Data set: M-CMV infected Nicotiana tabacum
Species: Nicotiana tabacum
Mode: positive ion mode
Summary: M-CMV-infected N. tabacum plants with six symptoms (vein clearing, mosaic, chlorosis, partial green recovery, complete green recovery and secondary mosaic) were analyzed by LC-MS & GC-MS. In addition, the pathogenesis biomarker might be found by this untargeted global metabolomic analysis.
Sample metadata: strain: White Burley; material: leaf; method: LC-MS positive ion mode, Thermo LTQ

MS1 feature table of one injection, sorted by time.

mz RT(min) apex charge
277.4 5.31 7.7e4 -
743.6 5.31 6.7e4 1
279.2 5.32 3.3e6 1
301.3 5.32 6.8e5 1
579.0 5.32 6.8e5 1
573.6 5.32 1.9e5 -
509.5 5.33 2.6e5 1
295.8 5.33 1.4e5 -
293.2 5.33 1.1e5 -
522.8 5.33 8.1e4 -
271.4 5.34 9.2e4 -
288.3 5.34 7.2e4 -
329.5 5.34 6.8e4 -
554.8 5.35 8.8e4 1
399.3 5.36 1.3e5 1
315.3 5.36 1.2e5 1
352.3 5.38 6.9e4 -
699.6 5.39 1.1e6 1
694.3 5.39 5.9e5 1
96.0 5.39 1.2e5 -
767.3 5.39 8.1e4 1
295.3 5.40 1.5e5 1
634.6 5.41 1.5e5 -
717.7 5.41 6.9e4 1
397.2 5.41 6.6e4 1
289.3 5.41 2.4e6 1
329.4 5.41 9.8e5 1
271.3 5.41 7.0e5 1
636.3 5.41 2.6e5 1
559.5 5.41 2.2e5 1
645.2 5.41 1.7e5 -
303.4 5.41 1.4e5 -
316.2 5.41 1.4e5 -
965.9 5.41 1.2e5 1
577.5 5.41 1.0e5 1
299.3 5.41 9.8e4 -
587.5 5.41 9.4e4 -
339.3 5.41 9.3e4 1
637.6 5.41 9.0e4 -
632.6 5.41 7.6e4 -
305.5 5.41 6.9e4 -
324.1 5.42 7.0e5 1
306.2 5.42 2.6e5 1
317.4 5.42 7.7e4 -
309.4 5.43 9.4e4 -
518.5 5.43 8.9e4 -
682.1 5.43 6.7e4 -
304.1 5.43 6.9e5 -
287.1 5.43 7.5e4 -
537.6 5.45 3.6e5 1
532.4 5.45 2.8e5 1
860.7 5.45 7.9e4 1
297.3 5.46 1.3e5 1
931.8 5.46 6.9e4 -
937.8 5.46 1.6e6 1
932.4 5.46 4.6e5 1
701.7 5.46 1.4e5 -
518.7 5.46 8.1e4 -
696.4 5.46 7.2e4 -
268.2 5.46 6.8e4 -
316.3 5.48 9.2e4 -
635.3 5.48 8.1e5 1
559.6 5.48 1.5e5 1
305.5 5.48 1.1e5 -
577.3 5.48 9.0e4 1
299.3 5.48 6.9e4 -
289.3 5.49 1.9e6 1
329.4 5.49 7.9e5 1
271.4 5.49 6.7e5 1
306.2 5.49 5.7e5 1
303.3 5.49 7.6e4 -
799.8 5.50 6.0e5 1
520.5 5.51 3.6e5 1
794.4 5.51 2.6e5 1
745.7 5.51 2.1e5 1
542.5 5.51 1.7e5 1
706.4 5.51 1.0e5 1
318.2 5.51 9.7e4 -
740.3 5.51 8.3e4 1
688.8 5.51 7.0e4 1
862.7 5.51 6.7e4 1
654.3 5.52 2.9e5 1
887.7 5.52 8.7e4 -
638.5 5.52 7.3e4 1
379.2 5.52 2.0e5 1
601.5 5.52 1.1e5 -
539.6 5.52 7.3e4 1
723.7 5.53 1.3e5 1
289.3 5.53 1.2e5 -
677.5 5.53 1.0e5 1
370.5 5.54 1.3e5 1
520.6 5.54 2.4e5 -
758.7 5.54 2.1e5 1
763.7 5.54 1.1e5 -
542.5 5.54 7.9e4 -
769.7 5.55 1.3e6 1
764.4 5.55 7.9e5 1
369.5 5.55 1.7e5 -
367.5 5.55 1.3e5 -
682.1 5.55 1.1e5 -
647.7 5.55 9.1e4 1
585.6 5.55 7.3e4 1
963.9 5.57 7.0e4 -
320.2 5.58 2.4e5 1
325.4 5.58 2.2e5 1
687.8 5.58 1.4e5 -
758.3 5.59 8.2e4 -
102.1 5.59 7.6e4 -
332.3 5.61 1.0e5 1
496.6 5.62 2.9e5 1
518.5 5.62 1.8e5 1
372.3 5.63 1.5e5 1
377.4 5.63 7.7e4 -
954.4 5.65 4.3e5 1
959.8 5.66 1.3e6 1
444.3 5.66 2.0e5 1
681.7 5.66 8.0e4 -
536.2 5.68 1.7e5 1
412.3 5.69 3.5e5 1
785.8 5.71 7.8e4 1
951.9 5.71 7.7e4 1
829.8 5.72 2.1e5 1
601.6 5.72 1.4e5 1
912.5 5.72 1.3e5 -
878.8 5.72 1.0e5 -
915.9 5.72 8.8e4 1
900.8 5.72 7.5e4 1
832.1 5.72 6.9e4 -
256.4 5.73 3.7e5 1
698.4 5.73 1.0e5 -
306.3 5.73 1.0e5 1
278.5 5.73 8.5e4 -
289.3 5.73 7.0e4 1
879.9 5.75 8.9e4 -
975.8 5.75 7.9e4 1
827.8 5.75 6.7e4 1
783.7 5.76 7.8e4 1
909.9 5.76 7.0e4 -
282.4 5.76 3.3e5 1
630.5 5.76 1.2e5 1
711.8 5.76 7.9e4 1
704.8 5.76 6.9e4 -
348.3 5.77 4.2e6 1
683.0 5.77 3.2e6 1
331.2 5.77 5.0e5 1
682.2 5.77 3.1e5 -
772.0 5.77 1.4e5 -
635.7 5.77 1.1e5 1
421.1 5.77 9.4e4 1
313.5 5.77 7.7e4 1
353.5 5.78 3.2e6 1
777.8 5.78 2.1e5 1
706.0 5.78 1.0e5 -
703.8 5.78 7.8e4 -
772.7 5.78 1.0e5 1
888.4 5.79 2.9e5 1
601.6 5.79 9.5e4 1
228.3 5.80 6.9e4 -
756.7 5.84 7.9e4 1
941.9 5.84 2.0e5 1
766.2 5.84 7.0e4 -
771.8 5.85 2.2e5 1
228.2 5.85 1.3e5 1
766.5 5.85 1.1e5 1
936.6 5.85 9.1e4 -
813.8 5.87 2.8e5 1
775.8 5.88 1.0e5 1
551.5 5.93 2.6e5 1
599.5 5.93 1.9e5 1
568.6 5.93 1.5e5 1
905.7 5.93 6.7e4 -
811.8 5.93 1.3e5 1
680.3 5.96 1.1e5 1
837.8 5.96 7.7e5 1
663.6 5.96 2.1e5 1
284.5 5.97 2.5e5 1
815.8 5.98 7.1e5 1
939.9 5.98 3.0e5 1
935.8 5.98 7.9e4 -
792.5 6.00 9.2e5 1
391.3 6.00 3.3e5 1
934.5 6.00 1.5e5 -
613.7 6.00 7.1e4 1
797.8 6.01 1.3e6 1
770.4 6.02 2.4e5 1
388.1 6.02 1.1e5 1
771.4 6.02 1.1e5 1
775.8 6.03 3.5e5 1
737.9 6.03 2.5e5 -
714.3 6.03 8.5e4 1
935.5 6.03 6.8e4 1
376.3 6.03 4.4e6 1
739.0 6.03 3.8e6 -
381.5 6.03 3.0e6 1
740.3 6.03 1.1e6 1
359.3 6.03 5.4e5 1
737.0 6.03 1.1e5 -
341.5 6.03 8.8e4 1
375.6 6.04 4.7e5 -
650.6 6.07 2.7e5 1
700.6 6.07 2.1e5 1
914.5 6.07 1.2e5 1
912.5 6.07 1.0e5 1
369.5 6.07 9.1e4 1
796.4 6.08 7.8e4 -
671.4 6.08 7.7e4 -
706.2 6.08 6.7e4 1
837.9 6.08 2.7e5 1
672.9 6.08 2.2e5 1
593.6 6.08 1.3e5 1
801.8 6.09 5.6e5 1
711.8 6.09 9.5e4 1
815.0 6.10 1.3e5 -
409.5 6.11 6.8e4 -
810.2 6.11 5.7e5 -
826.8 6.11 1.2e5 1
825.9 6.11 8.1e4 -
395.3 6.12 1.1e7 1
811.2 6.12 5.4e6 1
417.5 6.12 5.4e5 1
412.8 6.12 1.3e5 1
410.4 6.12 7.1e4 -
807.2 6.12 1.5e6 1
394.7 6.12 1.5e6 -
810.6 6.12 8.8e5 -
610.4 6.15 1.9e5 1
589.6 6.15 2.3e5 1
611.2 6.15 9.1e4 1
960.6 6.15 7.7e4 1
608.5 6.17 4.6e5 1
965.9 6.17 1.9e5 1
912.1 6.17 1.0e5 -
613.7 6.17 6.5e4 1
701.6 6.18 9.3e4 -
913.5 6.18 9.1e4 -
962.5 6.18 8.2e4 1
634.5 6.21 1.6e5 1
700.6 6.21 2.0e5 -
931.9 6.22 4.3e5 1
912.5 6.22 1.2e5 -
926.4 6.23 2.8e5 1
699.7 6.23 1.9e5 -
888.4 6.24 3.2e5 1
768.4 6.25 9.0e4 -
886.4 6.25 8.1e4 -
914.4 6.26 2.6e5 1
769.6 6.26 9.1e4 1
764.4 6.26 7.5e4 1
773.8 6.26 6.6e4 1
369.5 6.27 8.0e4 1
161.0 6.27 7.3e4 -
880.0 6.30 9.2e4 -
882.1 6.30 7.3e4 1
198.9 6.33 8.5e4 -
96.8 6.35 9.6e5 -
96.2 6.35 2.4e5 -
182.0 6.35 8.3e4 -
95.6 6.43 6.7e4 -
195.8 6.44 2.2e5 -
198.1 6.47 8.2e4 -
